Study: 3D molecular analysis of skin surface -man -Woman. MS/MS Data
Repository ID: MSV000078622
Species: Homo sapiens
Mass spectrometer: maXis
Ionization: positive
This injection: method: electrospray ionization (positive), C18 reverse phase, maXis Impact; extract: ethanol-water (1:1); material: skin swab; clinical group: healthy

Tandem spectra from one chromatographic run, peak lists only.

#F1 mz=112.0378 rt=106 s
90.5088=100.0%,100.7114=65.4%,110.0618=72.7%

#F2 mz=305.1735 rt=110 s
112.0246=100.0%,181.9951=84.3%,185.9983=94.1%,205.1056=96.1%,212.9859=88.2%,215.1146=98.0%,243.0878=92.2%,243.1219=92.2%,276.2025=88.2%,288.1157=86.2%

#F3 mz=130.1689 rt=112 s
112.9787=72.7%,113.8689=100.0%,113.9666=95.4%,128.1130=97.7%

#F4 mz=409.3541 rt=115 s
142.1268=61.9%,144.1362=58.7%,156.0139=52.2%,197.9837=51.1%,218.1716=100.0%,223.0945=92.4%,231.0739=53.3%,276.2261=48.9%,353.1320=53.3%,389.2426=48.9%

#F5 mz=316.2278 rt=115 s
115.0847=81.7%,149.0635=100.0%,159.0662=80.0%,207.1086=80.0%,216.1200=81.7%,217.0543=76.7%,236.9955=71.7%,257.9472=88.3%,264.0978=73.3%,273.1157=75.0%

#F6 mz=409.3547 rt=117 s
142.1244=86.7%,218.1748=88.3%,239.0096=81.7%,276.2178=83.3%,278.0016=90.0%,343.1182=81.7%,367.9936=76.6%,383.2275=85.0%,390.1816=83.3%,407.2599=100.0%

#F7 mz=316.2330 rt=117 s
115.0399=85.3%,148.0424=91.7%,158.0889=90.1%,159.0652=77.0%,196.2375=100.0%,227.0264=96.7%,245.1339=80.3%,263.0479=85.3%,274.0374=98.3%,297.2846=73.7%

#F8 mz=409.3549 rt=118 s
124.1239=76.8%,160.1295=75.0%,209.0635=100.0%,218.1522=80.4%,218.1757=73.2%,232.9597=71.4%,235.1335=85.7%,237.1120=89.3%,258.9166=80.4%,263.0833=78.6%

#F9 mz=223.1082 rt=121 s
104.0255=83.9%,131.0078=100.0%,141.9583=61.3%,152.9935=69.3%,170.9825=69.3%,181.0728=95.2%,182.9966=69.3%,189.0594=90.3%,193.0141=83.9%,194.0384=100.0%

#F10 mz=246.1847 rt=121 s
143.0130=85.9%,147.0802=77.2%,156.0809=85.9%,157.8137=73.7%,187.0611=87.7%,192.9919=82.4%,199.1895=79.0%,217.0395=91.2%,217.1480=82.4%,244.1874=100.0%

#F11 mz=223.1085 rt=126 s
87.9934=100.0%,111.9888=53.3%,134.9966=53.3%,140.9477=69.3%,146.0467=64.0%,177.1525=46.7%,188.0696=54.7%,197.2339=45.3%,202.0506=60.0%,221.0689=46.7%

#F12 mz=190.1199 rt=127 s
118.0411=15.6%,119.8621=14.0%,121.0984=12.9%,124.9923=11.5%,139.9831=17.0%,143.9451=12.6%,144.1006=100.0%,149.0125=15.4%,170.9800=19.0%,172.0918=14.5%

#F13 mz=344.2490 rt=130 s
133.0857=25.3%,181.9900=14.2%,185.0811=43.8%,204.0926=15.7%,223.0233=13.2%,280.1894=13.2%,283.1750=22.8%,327.2016=100.0%,328.2010=41.5%,342.2305=14.2%

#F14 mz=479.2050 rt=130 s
80.0105=51.8%,163.0364=47.3%,166.0501=58.1%,185.0889=45.5%,227.0919=100.0%,251.0847=50.9%,253.1089=50.9%,284.0937=50.0%,299.1177=47.3%,319.1383=46.4%

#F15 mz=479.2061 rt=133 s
123.0419=47.4%,154.0760=45.7%,167.0746=41.4%,195.0681=40.5%,197.0839=50.0%,209.0789=100.0%,225.0932=51.7%,263.0959=61.2%,281.1028=57.8%,415.9925=41.4%

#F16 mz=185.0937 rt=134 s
110.0356=53.3%,125.0603=94.6%,142.0319=67.4%,153.0583=53.3%,156.0388=69.6%,166.0947=53.3%,167.1097=56.5%,169.0850=80.4%,183.0713=59.8%,183.0986=100.0%

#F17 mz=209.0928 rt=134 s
115.0399=84.2%,145.9625=63.2%,149.0587=100.0%,149.0976=68.4%,151.0724=63.2%,153.0503=94.7%,170.9800=61.4%,175.0267=50.9%,182.0919=70.2%,194.0579=89.4%

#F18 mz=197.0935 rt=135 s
90.0588=87.0%,108.0232=75.9%,111.0830=81.5%,125.0657=83.4%,136.9645=100.0%,151.0437=100.0%,153.0921=79.6%,154.1231=74.1%,187.0585=98.1%,187.1184=83.4%

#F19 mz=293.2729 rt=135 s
124.9945=13.9%,148.0037=14.2%,160.1339=100.0%,179.0647=15.7%,208.0232=17.6%,224.1509=17.6%,235.0541=16.4%,235.0847=17.6%,258.1495=13.9%,275.2643=17.6%

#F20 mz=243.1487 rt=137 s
92.0413=86.9%,125.0235=85.3%,129.0608=85.3%,149.1000=82.0%,186.0769=82.0%,188.0642=90.2%,197.1258=96.7%,198.1362=85.3%,199.1278=85.3%,241.1464=100.0%

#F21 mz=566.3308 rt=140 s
115.0954=90.5%,183.0789=100.0%,305.1490=88.9%,337.0226=82.5%,351.1566=98.4%,461.0186=87.3%,515.7153=81.0%,529.8296=87.3%,540.0939=84.1%,541.1350=87.3%

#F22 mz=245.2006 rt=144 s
95.0457=54.2%,132.1028=58.5%,170.9774=59.6%,175.1109=71.3%,197.1285=96.8%,211.1310=61.7%,212.1435=54.2%,229.1195=66.0%,239.0003=56.4%,243.1303=100.0%

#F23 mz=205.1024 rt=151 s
111.0830=91.1%,125.0613=76.8%,129.0563=76.8%,139.0548=78.6%,145.0216=83.9%,160.1348=83.9%,161.0679=100.0%,163.9957=71.4%,169.0860=96.4%,203.0532=83.9%

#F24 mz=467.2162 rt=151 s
111.0536=78.8%,129.0450=72.7%,137.0576=72.7%,150.8400=100.0%,197.0746=84.8%,266.1456=90.9%,281.1325=74.2%,406.2241=81.9%,453.2404=77.3%,456.2534=89.4%

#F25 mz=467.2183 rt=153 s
110.0785=78.0%,157.0971=70.6%,278.1542=76.5%,311.1434=92.6%,318.1611=75.0%,364.1364=82.4%,408.9080=76.5%,433.1157=76.5%,448.2634=75.0%,465.1994=100.0%

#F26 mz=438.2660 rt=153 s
119.0855=73.9%,139.0522=91.3%,214.9893=92.8%,217.0572=98.6%,268.7656=89.9%,316.8420=79.7%,329.1267=94.2%,367.1731=76.8%,390.1933=82.6%,436.2104=100.0%

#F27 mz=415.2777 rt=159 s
108.0833=62.9%,133.0860=83.5%,145.0504=53.6%,177.1112=100.0%,242.9113=74.3%,256.0746=59.8%,266.1588=55.7%,299.1302=54.6%,371.2397=60.8%,374.2003=58.8%

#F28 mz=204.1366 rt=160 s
111.0789=11.6%,129.0677=12.4%,132.1036=13.4%,135.0915=11.9%,141.0896=11.6%,142.0533=12.2%,158.1173=100.0%,175.0873=13.7%,202.1751=23.3%,202.2204=13.7%

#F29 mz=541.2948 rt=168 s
110.0701=40.3%,193.1108=46.8%,219.1068=100.0%,233.1296=46.0%,343.1028=42.7%,349.1914=40.3%,481.2649=63.7%,511.2053=45.2%,520.0034=55.6%,539.2670=87.9%

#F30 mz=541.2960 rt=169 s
181.0491=56.5%,182.0541=23.6%,191.0972=24.0%,283.1547=21.4%,404.4769=23.2%,482.9756=20.2%,527.2850=21.4%,532.9483=23.2%,539.1038=21.4%,539.2656=100.0%
